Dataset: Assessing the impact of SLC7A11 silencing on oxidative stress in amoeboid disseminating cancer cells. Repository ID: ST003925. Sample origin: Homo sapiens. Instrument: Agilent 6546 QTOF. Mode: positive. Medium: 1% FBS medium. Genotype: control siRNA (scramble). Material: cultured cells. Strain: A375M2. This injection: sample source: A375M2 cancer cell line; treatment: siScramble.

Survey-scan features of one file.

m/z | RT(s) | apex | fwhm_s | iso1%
677.130 | 562 | 9.0e3 | 13 | -
621.864 | 562 | 8.7e3 | 14 | -
758.904 | 562 | 7.5e3 | 14 | -
507.076 | 562 | 7.4e3 | 12 | -
101.011 | 562 | 7.1e3 | 14 | -
764.915 | 562 | 6.3e3 | 12 | -
742.930 | 562 | 6.0e3 | 13 | -
819.805 | 562 | 5.8e3 | 11 | -
780.887 | 562 | 5.3e3 | 15 | -
496.113 | 563 | 1.7e4 | 13 | -
124.060 | 563 | 1.1e4 | 15 | -
661.152 | 563 | 1.0e4 | 12 | -
112.006 | 563 | 8.9e3 | 15 | -
333.071 | 563 | 8.0e3 | 14 | -
704.014 | 563 | 7.8e3 | 14 | -
513.095 | 563 | 5.5e3 | 5 | -
344.043 | 563 | 5.5e3 | 12 | -
725.998 | 563 | 5.3e3 | 14 | -
316.210 | 564 | 1.0e4 | 6 | -
343.998 | 564 | 8.8e3 | 7 | -
560.960 | 564 | 6.6e3 | 15 | -
155.154 | 564 | 5.3e3 | 10 | -
275.146 | 565 | 7.7e3 | 6 | -
114.091 | 566 | 2.1e4 | 8 | -
377.143 | 567 | 7.3e3 | 4 | -
187.095 | 568 | 7.5e3 | 7 | -
615.205 | 568 | 5.8e3 | 9 | 38
407.187 | 569 | 1.2e4 | 7 | 25
351.091 | 570 | 7.2e3 | 5 | -
521.036 | 570 | 6.9e3 | 5 | -
525.194 | 570 | 6.2e3 | 5 | -
165.054 | 571 | 1.7e4 | 6 | -
107.049 | 571 | 1.7e4 | 6 | -
123.044 | 571 | 1.2e4 | 6 | -
251.101 | 571 | 1.1e4 | 6 | -
134.059 | 571 | 8.2e3 | 6 | -
696.535 | 572 | 2.7e4 | 5 | 49
359.762 | 572 | 1.3e4 | 5 | 45
196.916 | 572 | 1.0e4 | 14 | -
113.023 | 573 | 2.4e4 | 29 | 11
370.159 | 573 | 1.3e4 | 6 | 30
247.105 | 573 | 6.7e3 | 7 | -
453.208 | 573 | 5.4e3 | 5 | -
195.112 | 574 | 1.9e4 | 6 | -
432.278 | 574 | 1.3e4 | 5 | 29
287.096 | 574 | 7.2e3 | 6 | -
155.117 | 574 | 6.8e3 | 5 | -
392.140 | 574 | 5.9e3 | 5 | -
415.252 | 574 | 5.2e3 | 5 | -
778.109 | 575 | 1.6e4 | 14 | 34
948.056 | 575 | 1.5e4 | 13 | 42
320.120 | 575 | 1.4e4 | 5 | -
986.003 | 575 | 8.5e3 | 14 | 45
180.072 | 575 | 7.4e3 | 29 | -
298.137 | 575 | 6.1e3 | 7 | -
143.081 | 575 | 5.9e3 | 11 | -
227.101 | 575 | 5.8e3 | 7 | -
297.087 | 576 | 1.4e4 | 4 | -
133.031 | 576 | 1.1e4 | 6 | -
954.068 | 576 | 8.0e3 | 14 | -
358.105 | 576 | 6.4e3 | 11 | -
317.542 | 576 | 5.6e3 | 16 | -
795.068 | 576 | 5.2e3 | 12 | 79
267.079 | 577 | 2.2e4 | 12 | 22
340.258 | 577 | 2.2e4 | 6 | -
794.074 | 577 | 1.9e4 | 14 | 27
255.096 | 577 | 1.6e4 | 12 | 21
416.110 | 577 | 8.2e3 | 13 | -
560.233 | 577 | 6.5e3 | 9 | -
609.217 | 577 | 5.6e3 | 4 | -
1146.000 | 577 | 5.2e3 | 14 | 43
204.038 | 577 | 5.2e3 | 16 | -
287.068 | 578 | 2.3e4 | 12 | 17
455.158 | 578 | 1.8e4 | 11 | 33
209.091 | 578 | 1.7e4 | 12 | 17
756.120 | 578 | 1.4e4 | 13 | 34
249.156 | 578 | 1.3e4 | 22 | 21
1115.360 | 578 | 1.2e4 | 8 | 53
1137.341 | 578 | 1.1e4 | 9 | 42
970.036 | 578 | 1.0e4 | 14 | 41
810.042 | 578 | 1.0e4 | 13 | 37
275.566 | 578 | 9.6e3 | 13 | 31
932.086 | 578 | 8.5e3 | 12 | -
272.184 | 578 | 7.5e3 | 4 | -
1138.339 | 578 | 7.3e3 | 10 | 52
816.055 | 578 | 6.9e3 | 14 | 39
113.005 | 578 | 5.7e3 | 12 | -
1153.305 | 578 | 5.6e3 | 10 | 46
169.096 | 578 | 5.3e3 | 8 | -
669.488 | 579 | 2.8e4 | 5 | 45
405.524 | 579 | 1.3e4 | 13 | 34
212.037 | 579 | 1.0e4 | 13 | -
290.580 | 579 | 9.6e3 | 15 | -
474.193 | 579 | 9.6e3 | 4 | -
618.113 | 579 | 9.0e3 | 13 | 28
386.551 | 579 | 7.6e3 | 12 | -
311.065 | 579 | 7.5e3 | 8 | -
128.070 | 579 | 7.5e3 | 12 | -
800.090 | 579 | 7.2e3 | 15 | 57
992.017 | 579 | 6.9e3 | 14 | -
